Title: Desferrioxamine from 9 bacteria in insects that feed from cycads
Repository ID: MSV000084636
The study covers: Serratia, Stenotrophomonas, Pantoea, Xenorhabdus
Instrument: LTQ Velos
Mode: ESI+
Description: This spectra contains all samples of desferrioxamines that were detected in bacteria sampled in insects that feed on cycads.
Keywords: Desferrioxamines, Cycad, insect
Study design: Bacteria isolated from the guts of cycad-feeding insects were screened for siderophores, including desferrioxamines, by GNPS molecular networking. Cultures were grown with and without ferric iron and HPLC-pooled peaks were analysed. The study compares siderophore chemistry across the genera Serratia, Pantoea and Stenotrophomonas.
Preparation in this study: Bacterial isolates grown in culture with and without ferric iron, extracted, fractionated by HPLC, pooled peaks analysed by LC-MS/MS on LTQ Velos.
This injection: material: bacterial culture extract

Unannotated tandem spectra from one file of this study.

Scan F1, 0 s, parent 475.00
#m/e|INTENSITY
229.0502|1.00
279.0463|0.02
344.0698|0.03
360.0780|0.04
376.1004|0.01
378.1724|0.01
457.0692|0.16
458.0484|0.01

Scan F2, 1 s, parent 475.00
#m/e|INTENSITY
229.0501|1.00
279.0461|0.02
344.0693|0.03
360.0782|0.04
376.1002|0.01
378.1717|0.01
457.0692|0.16
458.0518|0.01

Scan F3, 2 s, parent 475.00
#m/e|INTENSITY
229.0502|1.00
279.0472|0.02
344.0693|0.03
360.0785|0.04
376.1004|0.01
378.1082|0.01
457.0693|0.16
458.0525|0.01

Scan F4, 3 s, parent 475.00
#m/e|INTENSITY
229.0502|1.00
279.0497|0.02
344.0694|0.03
360.0786|0.04
376.0997|0.01
378.1066|0.01
457.0692|0.16
458.0543|0.01

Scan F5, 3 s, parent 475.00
#m/e|INTENSITY
229.0501|1.00
279.0508|0.02
344.0694|0.03
360.0804|0.04
376.0994|0.01
378.1054|0.01
457.0692|0.16
458.0516|0.01

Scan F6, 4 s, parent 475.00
#m/e|INTENSITY
229.0500|1.00
279.0512|0.02
344.0692|0.03
360.0803|0.04
376.0975|0.01
378.1033|0.01
457.0688|0.16
458.0518|0.01

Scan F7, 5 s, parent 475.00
#m/e|INTENSITY
229.0498|1.00
279.0507|0.02
344.0691|0.03
360.0803|0.04
376.0985|0.01
378.1017|0.01
457.0688|0.16
458.0523|0.01

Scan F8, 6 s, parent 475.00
#m/e|INTENSITY
229.0497|1.00
279.0499|0.02
344.0703|0.03
360.0801|0.04
376.0989|0.01
378.0999|0.01
457.0656|0.16
458.0229|0.01

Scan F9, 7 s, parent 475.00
#m/e|INTENSITY
229.0496|1.00
279.0500|0.02
344.0701|0.03
360.0795|0.05
376.0993|0.01
378.0995|0.01
457.0655|0.16
458.0234|0.01

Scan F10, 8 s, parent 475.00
#m/e|INTENSITY
229.0495|1.00
279.0516|0.02
344.0698|0.03
360.0795|0.05
376.0993|0.01
378.1014|0.01
457.0653|0.16
458.0236|0.01

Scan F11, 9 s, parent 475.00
#m/e|INTENSITY
229.0495|1.00
279.0519|0.02
344.0701|0.03
360.0813|0.05
376.1010|0.01
378.1000|0.01
457.0647|0.16
458.0314|0.02

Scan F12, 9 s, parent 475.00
#m/e|INTENSITY
229.0495|1.00
279.0518|0.02
344.0700|0.03
360.0811|0.05
376.1023|0.01
378.0964|0.01
457.0678|0.16
458.0392|0.01

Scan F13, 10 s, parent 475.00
#m/e|INTENSITY
229.0496|1.00
279.0510|0.02
344.0654|0.03
360.0811|0.05
376.1031|0.01
378.0952|0.02
457.0644|0.16
458.0214|0.02

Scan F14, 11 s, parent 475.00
#m/e|INTENSITY
229.0495|1.00
279.0510|0.02
344.0650|0.03
360.0803|0.05
376.1041|0.01
378.0923|0.02
457.0676|0.16
458.0492|0.02

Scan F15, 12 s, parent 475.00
#m/e|INTENSITY
229.0496|1.00
279.0506|0.02
344.0649|0.03
360.0805|0.05
376.1041|0.01
378.0910|0.02
447.0559|0.01
457.0668|0.16
458.0519|0.02

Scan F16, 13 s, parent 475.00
#m/e|INTENSITY
229.0498|1.00
279.0514|0.02
344.0635|0.03
360.0801|0.05
376.1007|0.01
378.0903|0.02
457.0647|0.16
458.0460|0.02

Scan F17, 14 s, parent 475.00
#m/e|INTENSITY
229.0496|1.00
279.0446|0.02
344.0641|0.03
360.0813|0.05
376.0977|0.01
378.0859|0.02
457.0649|0.16
458.0484|0.02

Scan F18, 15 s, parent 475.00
#m/e|INTENSITY
229.0493|1.00
279.0467|0.02
344.0642|0.03
360.0807|0.05
376.0977|0.01
378.0867|0.02
447.0628|0.01
457.0646|0.16
458.0454|0.02

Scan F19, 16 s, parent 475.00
#m/e|INTENSITY
229.0492|1.00
279.0450|0.02
344.0640|0.03
360.0799|0.05
376.0974|0.01
378.0884|0.02
447.0572|0.01
457.0634|0.16
458.0479|0.02

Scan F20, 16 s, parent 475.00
#m/e|INTENSITY
229.0488|1.00
279.0442|0.02
344.0637|0.03
360.0800|0.05
376.0944|0.01
378.0853|0.02
447.0556|0.01
457.0618|0.16
458.0479|0.02

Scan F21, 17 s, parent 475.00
#m/e|INTENSITY
229.0487|1.00
279.0442|0.02
344.0634|0.03
360.0783|0.05
376.0952|0.01
378.0856|0.02
447.0569|0.01
457.0585|0.16
458.0307|0.02

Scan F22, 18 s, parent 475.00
#m/e|INTENSITY
229.0480|1.00
279.0428|0.02
344.0636|0.03
360.0738|0.05
376.0949|0.01
378.0828|0.02
447.0535|0.01
457.0619|0.17
458.0517|0.02

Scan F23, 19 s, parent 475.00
#m/e|INTENSITY
229.0470|1.00
279.0441|0.02
344.0616|0.03
360.0709|0.05
376.0943|0.01
378.0773|0.02
447.0584|0.01
457.0614|0.17
458.0518|0.02

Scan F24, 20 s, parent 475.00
#m/e|INTENSITY
229.0466|1.00
279.0459|0.02
344.0603|0.03
360.0740|0.05
376.0937|0.01
378.0807|0.02
447.0615|0.02
457.0602|0.17
458.0516|0.02

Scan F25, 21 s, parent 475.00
#m/e|INTENSITY
229.0465|1.00
230.0368|0.01
279.0455|0.02
344.0597|0.03
360.0755|0.05
376.0953|0.01
378.0810|0.02
447.1357|0.02
457.0598|0.17
458.0570|0.02
